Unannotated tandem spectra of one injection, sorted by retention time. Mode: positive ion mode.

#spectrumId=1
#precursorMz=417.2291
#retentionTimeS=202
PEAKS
[233.078, 100] / [394.860, 38]
[415.168, 35] / [188.101, 34]
[355.873, 32] / [254.138, 31]
[371.259, 29] / [284.164, 27]
[370.064, 25] / [406.247, 24]
[133.092, 22] / [221.130, 21]
[226.097, 21] / [135.090, 21]
[284.936, 21] / [289.110, 20]
[164.918, 18] / [272.931, 17]
[219.066, 17] / [403.176, 17]
[234.072, 16] / [188.016, 15]

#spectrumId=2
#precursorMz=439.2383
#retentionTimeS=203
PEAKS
[395.224, 100] / [210.117, 96]
[436.772, 73] / [437.249, 66]
[232.135, 63] / [320.181, 57]
[428.262, 55] / [177.110, 53]
[417.247, 53] / [405.233, 52]
[124.078, 51] / [231.113, 46]
[134.088, 43] / [243.156, 43]
[404.820, 43] / [173.098, 42]
[144.072, 41] / [428.782, 41]
[166.085, 40] / [175.104, 40]
[420.126, 40] / [133.093, 39]

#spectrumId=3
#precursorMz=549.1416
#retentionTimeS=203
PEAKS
[361.174, 100] / [285.921, 89]
[283.061, 88] / [298.140, 84]
[518.781, 84] / [527.008, 84]
[263.086, 79] / [396.943, 79]
[139.076, 77] / [374.060, 77]
[225.935, 75] / [515.775, 74]
[164.063, 72] / [226.995, 70]
[285.087, 67] / [115.962, 65]
[434.105, 65] / [547.265, 65]
[467.102, 63] / [491.150, 61]
[460.997, 60] / [436.127, 58]

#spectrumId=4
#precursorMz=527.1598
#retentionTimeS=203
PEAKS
[181.044, 100] / [185.084, 80]
[325.092, 50] / [107.089, 48]
[265.088, 44] / [491.168, 44]
[98.034, 42] / [299.933, 42]
[474.312, 42] / [140.043, 41]
[187.087, 41] / [344.976, 38]
[347.108, 36] / [123.045, 35]
[153.058, 35] / [525.260, 35]
[344.101, 34] / [78.090, 32]
[182.049, 32] / [395.026, 32]
[469.324, 31] / [125.055, 30]

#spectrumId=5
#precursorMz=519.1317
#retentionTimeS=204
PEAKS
[225.974, 100] / [215.076, 97]
[181.037, 86] / [451.475, 86]
[396.103, 80] / [104.999, 78]
[202.075, 78] / [241.860, 78]
[175.030, 77] / [284.103, 75]
[502.252, 73] / [195.075, 69]
[132.123, 67] / [181.058, 67]
[191.110, 64] / [363.132, 64]
[305.139, 62] / [360.131, 61]
[398.062, 61] / [228.976, 59]
[384.060, 59] / [517.182, 59]

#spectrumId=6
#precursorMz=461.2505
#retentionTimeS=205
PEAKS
[254.141, 100] / [133.091, 84]
[166.094, 71] / [320.188, 65]
[177.114, 55] / [188.108, 50]
[265.171, 50] / [298.164, 50]
[213.977, 46] / [450.275, 46]
[195.028, 42] / [210.114, 41]
[459.167, 41] / [103.038, 38]
[276.153, 38] / [166.008, 37]
[437.274, 37] / [167.066, 36]
[277.076, 36] / [350.997, 36]
[430.984, 35] / [144.082, 34]

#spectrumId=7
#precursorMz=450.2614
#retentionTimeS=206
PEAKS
[155.098, 100] / [177.106, 86]
[221.137, 64] / [309.692, 59]
[243.143, 58] / [331.714, 58]
[210.007, 56] / [133.086, 55]
[251.231, 55] / [343.119, 54]
[314.078, 52] / [331.207, 52]
[447.759, 51] / [425.211, 49]
[336.209, 46] / [332.193, 45]
[178.114, 44] / [335.975, 44]
[265.170, 43] / [404.120, 43]
[447.239, 42] / [129.132, 40]

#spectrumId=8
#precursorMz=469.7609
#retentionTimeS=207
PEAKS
[375.184, 100] / [221.142, 91]
[243.155, 81] / [327.166, 81]
[462.275, 80] / [222.057, 78]
[461.280, 78] / [299.109, 75]
[451.657, 75] / [293.164, 67]
[305.236, 67] / [310.186, 67]
[333.910, 67] / [459.276, 65]
[393.208, 64] / [133.087, 61]
[450.782, 61] / [254.132, 58]
[192.192, 57] / [413.269, 57]
[461.745, 57] / [405.120, 55]

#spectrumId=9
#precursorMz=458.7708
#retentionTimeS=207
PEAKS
[457.151, 100] / [204.043, 58]
[319.213, 50] / [263.079, 49]
[232.036, 47] / [269.111, 47]
[94.123, 42] / [294.174, 42]
[254.138, 41] / [232.124, 40]
[404.164, 40] / [192.885, 39]
[141.017, 38] / [211.009, 37]
[421.068, 37] / [450.275, 37]
[233.086, 36] / [139.939, 36]
[386.149, 36] / [439.266, 36]
[276.149, 35] / [295.099, 34]

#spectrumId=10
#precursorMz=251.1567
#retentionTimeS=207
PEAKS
[208.139, 100] / [199.079, 88]
[217.062, 80] / [144.910, 78]
[248.971, 77] / [105.035, 75]
[132.068, 73] / [194.004, 73]
[249.137, 70] / [180.084, 63]
[212.094, 63] / [237.126, 62]
[249.213, 55] / [147.115, 53]
[249.109, 53] / [134.180, 48]
[249.235, 35] / [149.098, 28]

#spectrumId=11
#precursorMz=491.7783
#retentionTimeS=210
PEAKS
[177.111, 100] / [221.135, 94]
[243.157, 59] / [287.191, 28]
[222.149, 27] / [343.849, 25]
[164.936, 25] / [340.228, 25]
[472.788, 24] / [371.236, 23]
[133.088, 22] / [199.121, 22]
[339.908, 22] / [309.184, 22]
[483.272, 22] / [472.285, 21]
[348.036, 20] / [268.175, 19]
[430.105, 19] / [333.976, 19]
[399.100, 19] / [205.139, 18]

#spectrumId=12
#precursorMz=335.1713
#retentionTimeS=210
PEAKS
[333.181, 100] / [307.008, 96]
[146.103, 93] / [317.158, 89]
[247.034, 83] / [292.013, 78]
[331.080, 76] / [192.115, 74]
[159.125, 70] / [199.922, 63]
[257.158, 57] / [273.118, 57]
[272.934, 56] / [277.096, 56]
[305.079, 50] / [286.830, 39]
[333.111, 24]

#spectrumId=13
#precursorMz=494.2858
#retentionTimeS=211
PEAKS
[243.148, 100] / [436.176, 81]
[168.115, 76] / [472.303, 63]
[287.188, 62] / [155.101, 61]
[290.896, 58] / [450.258, 58]
[221.150, 57] / [245.155, 57]
[265.160, 57] / [177.111, 56]
[343.126, 56] / [214.163, 55]
[283.178, 55] / [483.265, 55]
[352.113, 54] / [416.982, 54]
[450.139, 54] / [492.266, 54]
[157.970, 52] / [390.179, 52]

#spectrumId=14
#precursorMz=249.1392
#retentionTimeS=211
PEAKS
[247.122, 100] / [156.898, 94]
[191.085, 90] / [191.980, 87]
[105.121, 69] / [98.992, 67]
[229.216, 65] / [144.991, 62]
[232.075, 58] / [209.088, 50]
[241.096, 35]

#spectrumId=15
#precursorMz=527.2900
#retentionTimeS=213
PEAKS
[276.149, 100] / [524.819, 94]
[525.327, 85] / [133.090, 75]
[166.091, 68] / [516.328, 66]
[310.218, 64] / [263.874, 63]
[484.775, 61] / [525.278, 61]
[502.809, 59] / [199.124, 57]
[320.177, 57] / [384.235, 57]
[254.144, 56] / [298.163, 56]
[439.049, 56] / [181.050, 55]
[199.059, 54] / [203.146, 54]
[265.162, 54] / [344.241, 54]

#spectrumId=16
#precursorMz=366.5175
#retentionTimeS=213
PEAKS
[364.863, 100] / [320.092, 88]
[320.149, 85] / [321.218, 83]
[324.153, 82] / [266.148, 80]
[278.031, 78] / [323.129, 78]
[361.129, 78] / [228.867, 72]
[277.142, 72] / [282.074, 72]
[285.279, 68] / [189.044, 67]
[223.096, 67] / [267.153, 67]
[167.074, 65] / [277.099, 63]
[337.952, 60] / [270.969, 57]
[337.407, 57] / [192.101, 55]

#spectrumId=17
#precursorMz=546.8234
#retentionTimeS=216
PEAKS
[156.107, 100] / [363.201, 98]
[529.496, 98] / [221.133, 94]
[525.985, 81] / [339.718, 78]
[543.296, 78] / [133.086, 76]
[386.223, 75] / [235.102, 73]
[545.292, 73] / [243.155, 71]
[276.159, 71] / [276.894, 71]
[337.111, 71] / [430.249, 71]
[433.993, 70] / [471.793, 70]
[516.299, 70] / [538.335, 68]
[327.202, 67] / [529.290, 67]

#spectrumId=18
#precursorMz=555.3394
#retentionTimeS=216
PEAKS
[555.345, 100] / [535.277, 52]
[202.024, 50] / [550.332, 48]
[553.811, 48] / [250.185, 47]
[309.122, 46] / [298.164, 45]
[512.161, 45] / [325.021, 44]
[510.100, 43] / [137.061, 42]
[259.111, 42] / [284.150, 42]
[177.115, 41] / [549.821, 41]
[411.446, 40] / [368.885, 39]
[473.562, 39] / [519.225, 39]
[553.282, 39] / [254.090, 38]

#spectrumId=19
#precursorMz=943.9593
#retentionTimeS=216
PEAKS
[757.723, 100] / [794.944, 85]
[886.740, 85] / [328.940, 82]
[595.228, 82] / [268.100, 77]
[411.087, 74] / [665.236, 74]
[771.137, 70] / [226.070, 67]
[622.113, 67] / [203.063, 66]
[725.592, 66] / [241.071, 64]
[270.923, 64] / [848.308, 64]
[941.312, 64] / [165.932, 62]
[550.939, 62] / [795.645, 62]
[823.155, 62] / [840.668, 62]

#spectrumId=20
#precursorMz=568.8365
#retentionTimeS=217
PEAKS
[177.112, 100] / [526.509, 92]
[339.721, 72] / [222.146, 69]
[474.910, 68] / [144.077, 67]
[179.071, 59] / [505.284, 58]
[567.135, 58] / [210.114, 55]
[177.132, 53] / [254.145, 51]
[276.153, 51] / [546.867, 51]
[409.922, 50] / [201.137, 48]
[351.117, 48] / [386.712, 48]
[560.336, 48] / [267.153, 47]
[407.299, 47] / [199.093, 45]

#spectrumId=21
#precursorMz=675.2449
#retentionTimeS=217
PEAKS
[313.087, 100] / [191.071, 60]
[389.166, 60] / [315.116, 58]
[183.005, 54] / [233.099, 53]
[401.883, 52] / [137.063, 51]
[287.100, 51] / [421.163, 50]
[530.197, 50] / [399.158, 49]
[197.076, 47] / [144.006, 46]
[199.070, 46] / [370.178, 46]
[505.745, 46] / [536.964, 46]
[560.293, 46] / [273.892, 43]
[367.213, 43] / [375.138, 43]

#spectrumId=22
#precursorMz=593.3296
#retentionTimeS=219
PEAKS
[590.865, 100] / [591.369, 80]
[582.840, 63] / [144.080, 61]
[566.136, 60] / [340.217, 59]
[188.104, 58] / [561.830, 58]
[308.073, 55] / [411.180, 55]
[545.297, 54] / [177.119, 48]
[339.124, 48] / [352.225, 48]
[417.182, 48] / [463.252, 46]
[221.143, 45] / [265.168, 45]
[408.203, 45] / [590.318, 45]
[223.162, 44] / [361.969, 44]

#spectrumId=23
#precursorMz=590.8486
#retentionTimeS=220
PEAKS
[295.698, 100] / [177.114, 97]
[318.222, 95] / [301.040, 90]
[145.063, 89] / [516.652, 85]
[162.068, 82] / [436.763, 82]
[564.163, 82] / [295.110, 81]
[408.223, 81] / [245.087, 79]
[441.162, 79] / [107.048, 77]
[349.181, 77] / [405.754, 77]
[483.278, 77] / [327.999, 76]
[229.817, 73] / [414.759, 71]
[452.770, 71] / [365.130, 69]

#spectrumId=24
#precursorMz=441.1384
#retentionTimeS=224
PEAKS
[177.112, 100] / [439.219, 74]
[349.017, 73] / [221.124, 57]
[309.167, 52] / [254.132, 51]
[288.981, 50] / [435.109, 50]
[188.095, 49] / [308.933, 49]
[154.995, 48] / [102.069, 47]
[236.128, 46] / [438.199, 46]
[423.248, 45] / [435.205, 45]
[231.119, 44] / [405.145, 44]
[134.921, 43] / [144.080, 43]
[380.985, 43] / [111.073, 43]

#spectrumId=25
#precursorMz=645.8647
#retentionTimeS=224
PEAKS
[643.401, 100] / [221.142, 73]
[225.113, 70] / [643.913, 66]
[227.082, 54] / [439.262, 50]
[144.082, 47] / [457.070, 47]
[615.356, 47] / [102.069, 46]
[320.188, 46] / [634.920, 46]
[177.120, 45] / [582.849, 45]
[133.092, 42] / [296.188, 42]
[397.244, 42] / [641.784, 41]
[232.130, 40] / [259.018, 40]
[353.227, 39] / [160.955, 38]

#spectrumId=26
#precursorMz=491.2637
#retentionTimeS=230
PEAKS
[483.955, 100] / [188.106, 91]
[254.139, 64] / [484.285, 64]
[166.090, 63] / [177.111, 53]
[133.106, 50] / [199.093, 50]
[309.171, 50] / [124.080, 47]
[265.130, 47] / [199.118, 46]
[277.812, 46] / [467.924, 46]
[236.119, 43] / [279.820, 43]
[469.285, 43] / [408.255, 43]
[489.270, 43] / [333.943, 42]
[359.184, 42] / [221.118, 41]

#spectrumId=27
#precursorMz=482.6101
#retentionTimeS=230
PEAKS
[221.140, 100] / [257.816, 80]
[177.112, 73] / [243.148, 71]
[133.086, 69] / [469.255, 53]
[441.142, 51] / [442.137, 49]
[455.225, 48] / [295.692, 46]
[459.917, 46] / [166.096, 45]
[468.729, 45] / [286.177, 43]
[265.172, 43] / [258.075, 42]
[301.837, 42] / [199.129, 39]
[310.193, 38] / [210.118, 37]
[386.040, 37] / [273.181, 36]

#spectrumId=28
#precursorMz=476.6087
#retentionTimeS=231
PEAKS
[397.252, 100] / [176.862, 76]
[133.083, 70] / [229.808, 70]
[264.078, 69] / [415.140, 66]
[145.061, 63] / [318.197, 63]
[177.113, 61] / [199.135, 61]
[243.151, 60] / [331.135, 60]
[221.139, 59] / [191.771, 58]
[349.195, 58] / [162.078, 57]
[234.011, 55] / [331.203, 55]
[472.801, 55] / [265.163, 54]
[221.083, 52] / [457.244, 52]

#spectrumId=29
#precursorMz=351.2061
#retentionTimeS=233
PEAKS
[241.993, 100] / [292.926, 89]
[174.018, 82] / [142.120, 80]
[147.052, 77] / [119.088, 72]
[284.959, 67] / [268.006, 61]
[283.919, 51] / [291.154, 48]
[349.185, 48] / [168.856, 36]
[345.275, 36] / [272.123, 30]
[288.863, 30] / [272.958, 20]
[349.266, 16]

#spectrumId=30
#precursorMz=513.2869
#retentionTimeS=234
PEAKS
[146.096, 100] / [199.121, 61]
[298.160, 61] / [177.115, 55]
[232.121, 53] / [510.303, 53]
[510.375, 52] / [511.650, 52]
[221.144, 51] / [222.137, 49]
[506.314, 49] / [209.074, 48]
[220.134, 48] / [258.142, 48]
[482.281, 48] / [295.927, 47]
[509.763, 47] / [133.091, 46]
[212.129, 46] / [243.152, 46]
[326.994, 45] / [161.122, 44]

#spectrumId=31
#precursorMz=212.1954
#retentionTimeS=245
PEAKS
[156.069, 100] / [139.882, 71]
[111.039, 63] / [150.069, 57]
[196.141, 57] / [135.117, 51]
[187.147, 44] / [80.038, 42]
[170.022, 39]

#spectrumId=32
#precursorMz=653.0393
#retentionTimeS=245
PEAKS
[651.074, 100] / [133.087, 92]
[309.193, 83] / [367.896, 61]
[469.280, 59] / [146.095, 57]
[353.223, 57] / [651.400, 57]
[623.379, 56] / [235.138, 54]
[398.240, 52] / [166.093, 51]
[221.134, 51] / [485.161, 51]
[624.592, 51] / [362.734, 50]
[365.213, 49] / [199.121, 48]
[638.732, 48] / [155.099, 47]
[210.114, 46] / [529.789, 46]

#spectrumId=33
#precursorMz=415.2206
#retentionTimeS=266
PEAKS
[133.090, 100] / [397.233, 92]
[413.285, 88] / [166.085, 86]
[191.068, 81] / [377.122, 78]
[228.127, 76] / [229.159, 75]
[227.268, 68] / [237.037, 66]
[322.915, 66] / [287.808, 64]
[357.014, 64] / [99.079, 63]
[398.224, 63] / [347.023, 59]
[361.269, 56] / [333.998, 54]
[271.195, 53] / [353.388, 53]
[294.983, 51] / [353.006, 51]

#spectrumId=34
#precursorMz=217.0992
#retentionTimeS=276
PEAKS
[105.043, 100] / [199.008, 60]
[160.993, 57] / [173.992, 50]

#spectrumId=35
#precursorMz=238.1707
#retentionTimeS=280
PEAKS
[218.157, 100] / [221.024, 88]
[192.077, 87] / [127.024, 65]
[236.193, 65] / [221.118, 56]
[149.018, 52] / [114.968, 48]
[126.986, 48] / [189.893, 27]
[190.093, 17]

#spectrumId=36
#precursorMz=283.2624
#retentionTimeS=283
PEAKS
[240.236, 100] / [237.143, 97]
[265.254, 74] / [210.966, 49]
[216.142, 48] / [114.979, 45]
[281.149, 44] / [183.177, 42]
[247.250, 42] / [200.133, 40]
[265.172, 35] / [223.031, 33]
[268.263, 33] / [115.075, 32]
[156.961, 31] / [131.004, 28]
[177.125, 23] / [128.989, 18]
[109.102, 15] / [281.213, 15]

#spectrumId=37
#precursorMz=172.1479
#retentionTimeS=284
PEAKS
[142.125, 100] / [153.053, 56]
[97.128, 51] / [127.032, 46]
[145.041, 39]

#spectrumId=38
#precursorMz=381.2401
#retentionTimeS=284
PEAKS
[144.888, 100] / [179.930, 96]
[379.153, 92] / [356.203, 88]
[292.156, 83] / [289.069, 77]
[121.937, 75] / [287.009, 75]
[155.072, 73] / [322.275, 67]
[313.208, 63] / [323.147, 62]
[365.202, 56] / [342.036, 52]
[373.024, 23]

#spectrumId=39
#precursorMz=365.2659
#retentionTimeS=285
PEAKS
[214.189, 100] / [269.016, 93]
[240.247, 91] / [270.886, 87]
[177.092, 85] / [277.000, 85]
[285.285, 85] / [363.224, 85]
[157.105, 83] / [222.146, 83]
[276.037, 81] / [126.051, 74]
[267.068, 72] / [329.174, 72]
[262.217, 70] / [346.700, 70]
[149.033, 69] / [204.082, 67]
[234.071, 67] / [347.223, 67]
[130.840, 63] / [125.855, 61]

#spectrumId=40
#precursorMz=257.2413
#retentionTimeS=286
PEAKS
[202.117, 100] / [158.974, 83]
[255.087, 69] / [198.969, 63]
[172.977, 56] / [194.073, 49]
[200.865, 44] / [223.051, 44]
[211.116, 41] / [145.152, 27]

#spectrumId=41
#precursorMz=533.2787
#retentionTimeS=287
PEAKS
[168.118, 100] / [229.138, 73]
[441.655, 71] / [291.755, 68]
[243.155, 61] / [228.975, 55]
[531.573, 52] / [474.247, 51]
[249.046, 48] / [254.135, 48]
[487.219, 48] / [524.940, 46]
[451.268, 45] / [471.356, 45]
[508.820, 45] / [399.261, 44]
[374.225, 43] / [450.929, 43]
[531.219, 41] / [499.294, 40]
[419.245, 39] / [168.092, 38]

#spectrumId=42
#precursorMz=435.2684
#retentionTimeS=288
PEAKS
[435.268, 100] / [202.160, 23]
[399.230, 23] / [285.918, 23]
[334.172, 22] / [386.168, 21]
[143.092, 20] / [433.315, 20]
[356.154, 20] / [351.214, 19]
[335.181, 19] / [316.927, 17]
[421.244, 17] / [365.275, 16]
[433.259, 16] / [343.207, 15]
[293.171, 15] / [242.904, 14]
[245.083, 14] / [373.121, 13]
[433.212, 13] / [423.965, 12]

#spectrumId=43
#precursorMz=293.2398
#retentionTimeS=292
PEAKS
[293.243, 100] / [160.134, 78]
[161.132, 39] / [237.976, 34]
[223.968, 33] / [142.125, 30]
[284.073, 30] / [159.117, 27]
[273.219, 27] / [158.120, 25]
[117.938, 25] / [235.102, 25]
[102.091, 23] / [115.986, 23]
[235.994, 23] / [140.111, 22]
[115.055, 21] / [277.209, 21]
[291.052, 20] / [140.132, 18]
[153.090, 18] / [239.932, 18]

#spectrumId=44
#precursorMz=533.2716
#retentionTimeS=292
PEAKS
[315.671, 100] / [401.679, 71]
[531.360, 71] / [303.164, 67]
[392.226, 67] / [177.116, 65]
[335.185, 65] / [165.071, 64]
[221.142, 62] / [184.080, 61]
[531.169, 60] / [393.244, 58]
[513.314, 58] / [475.127, 57]
[135.009, 56] / [241.084, 56]
[472.973, 56] / [531.272, 56]
[338.992, 51] / [213.104, 50]
[517.308, 50] / [531.323, 49]

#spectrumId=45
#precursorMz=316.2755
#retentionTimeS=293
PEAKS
[280.264, 100] / [281.265, 55]
[250.256, 30] / [298.279, 25]
[264.265, 21] / [314.216, 21]
[157.957, 20] / [227.049, 20]
[231.012, 18] / [123.122, 18]
[151.950, 17] / [197.185, 17]
[251.278, 17] / [215.061, 16]
[278.249, 16] / [119.021, 15]
[129.075, 15] / [235.181, 15]
[263.241, 14] / [196.970, 13]
[268.260, 13] / [120.078, 12]

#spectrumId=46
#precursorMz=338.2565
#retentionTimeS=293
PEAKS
[322.321, 100] / [131.002, 98]
[336.238, 98] / [167.017, 95]
[191.041, 95] / [278.908, 95]
[226.258, 93] / [320.897, 93]
[151.009, 88] / [172.112, 83]
[220.074, 76] / [277.169, 76]
[244.053, 67] / [300.739, 12]

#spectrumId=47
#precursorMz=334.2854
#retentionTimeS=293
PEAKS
[316.281, 100] / [224.976, 44]
[231.079, 38] / [298.270, 36]
[277.245, 33] / [314.194, 30]
[302.191, 29] / [264.961, 28]
[317.168, 27] / [119.090, 19]
[301.209, 11]

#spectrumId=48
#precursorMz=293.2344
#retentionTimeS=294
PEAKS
[160.134, 100] / [158.117, 39]
[161.023, 36] / [273.207, 36]
[161.139, 33] / [136.928, 31]
[155.081, 28] / [161.185, 19]
[182.034, 10] / [141.824, 5]

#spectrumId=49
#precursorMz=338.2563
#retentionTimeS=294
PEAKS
[317.182, 100] / [135.078, 63]
[187.147, 63] / [187.109, 62]
[151.093, 61] / [263.247, 61]
[286.015, 56] / [131.004, 54]
[158.110, 52] / [253.048, 52]
[264.049, 49] / [280.155, 48]
[321.303, 48] / [266.236, 41]
[245.953, 38] / [336.231, 35]

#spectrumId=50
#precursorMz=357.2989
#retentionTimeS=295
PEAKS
[254.245, 100] / [355.208, 41]
[155.089, 38] / [247.009, 37]
[125.945, 34] / [185.091, 34]
[331.293, 32] / [267.009, 31]
[273.948, 28] / [355.279, 28]
[273.145, 26] / [337.272, 26]
[93.922, 24] / [355.242, 16]

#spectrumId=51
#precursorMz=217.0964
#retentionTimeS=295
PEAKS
[125.102, 100] / [175.001, 85]
[160.012, 80] / [152.992, 57]
[168.921, 52] / [169.058, 41]
[177.008, 23]

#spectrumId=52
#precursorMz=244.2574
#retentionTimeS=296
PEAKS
[231.001, 100] / [162.116, 97]
[183.093, 92] / [171.119, 78]
[229.063, 70] / [161.987, 68]
[158.964, 57] / [240.877, 55]
[225.012, 53] / [205.030, 52]
[225.224, 50] / [180.127, 23]

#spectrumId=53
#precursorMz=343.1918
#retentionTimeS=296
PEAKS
[240.234, 100] / [247.000, 44]
[341.333, 39] / [173.103, 35]
[98.974, 35] / [214.903, 35]
[263.128, 31] / [307.190, 31]
[341.267, 31] / [305.212, 28]
[341.124, 28] / [279.111, 27]
[341.234, 21] / [252.026, 20]
[163.070, 19] / [301.078, 16]
[271.785, 11] / [277.255, 9]

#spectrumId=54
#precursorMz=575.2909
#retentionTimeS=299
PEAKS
[482.963, 100] / [571.856, 73]
[390.223, 63] / [526.501, 61]
[223.144, 59] / [177.109, 56]
[199.135, 56] / [571.970, 56]
[172.112, 55] / [561.613, 54]
[166.902, 52] / [517.028, 51]
[514.194, 49] / [443.900, 48]
[456.942, 48] / [539.277, 48]
[144.075, 47] / [262.879, 47]
[290.981, 47] / [460.288, 47]
[493.968, 47] / [544.280, 47]

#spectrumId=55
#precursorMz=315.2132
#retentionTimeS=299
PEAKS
[83.003, 100] / [233.965, 86]
[149.128, 81] / [269.114, 74]
[278.237, 74] / [136.933, 70]
[130.997, 68] / [298.999, 68]
[267.921, 67] / [313.128, 67]
[278.181, 65] / [313.215, 63]
[142.959, 61] / [257.018, 61]
[269.036, 61] / [295.195, 60]
[257.116, 53] / [278.323, 53]
[123.861, 46] / [294.211, 42]

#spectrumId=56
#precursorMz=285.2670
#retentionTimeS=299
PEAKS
[179.103, 100] / [247.241, 100]
[131.006, 93] / [265.250, 93]
[264.117, 91] / [244.940, 78]
[97.108, 74] / [219.977, 72]
[270.209, 70] / [247.075, 65]
[240.232, 63] / [183.010, 61]
[272.954, 57] / [225.086, 46]
[263.180, 44] / [263.302, 43]
[227.190, 26] / [263.102, 22]
[80.965, 11]

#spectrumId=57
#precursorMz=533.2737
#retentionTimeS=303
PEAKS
[511.008, 100] / [333.954, 96]
[512.025, 88] / [486.955, 80]
[395.212, 75] / [518.313, 71]
[245.142, 70] / [489.242, 70]
[211.070, 68] / [264.955, 68]
[531.384, 68] / [151.073, 66]
[268.811, 66] / [383.136, 66]
[490.321, 64] / [431.203, 63]
[531.319, 61] / [477.246, 59]
[75.945, 52] / [472.406, 52]
[438.179, 50] / [452.765, 46]

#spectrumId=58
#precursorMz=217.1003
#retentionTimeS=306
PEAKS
[208.102, 100] / [130.981, 96]
[112.044, 85] / [191.886, 81]
[215.259, 79] / [173.816, 54]

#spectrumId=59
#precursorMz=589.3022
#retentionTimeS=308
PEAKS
[177.121, 100] / [401.211, 100]
[553.297, 66] / [572.298, 65]
[586.998, 62] / [535.393, 58]
[377.764, 52] / [383.219, 52]
[247.069, 51] / [451.243, 50]
[144.070, 49] / [427.085, 49]
[107.875, 47] / [554.307, 47]
[415.233, 46] / [573.329, 46]
[398.237, 45] / [416.249, 44]
[441.287, 43] / [587.374, 43]
[229.153, 42] / [415.278, 41]

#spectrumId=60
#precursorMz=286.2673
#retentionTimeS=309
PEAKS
[268.263, 100] / [216.204, 24]
[276.153, 24] / [102.012, 23]
[139.112, 23] / [184.075, 23]
[284.291, 22] / [215.198, 21]
[269.263, 19] / [271.201, 19]
[121.101, 19] / [205.201, 19]
[215.052, 19] / [243.118, 19]
[252.744, 19] / [107.087, 18]
[120.972, 17] / [160.138, 17]
[175.099, 17] / [270.270, 16]
[149.030, 12] / [215.020, 9]

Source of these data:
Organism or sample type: Homo sapiens
Acquired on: maXis
Material: skin swab
Extract: ethanol-water (1:1)
Method: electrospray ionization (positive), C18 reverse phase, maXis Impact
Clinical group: healthy
Data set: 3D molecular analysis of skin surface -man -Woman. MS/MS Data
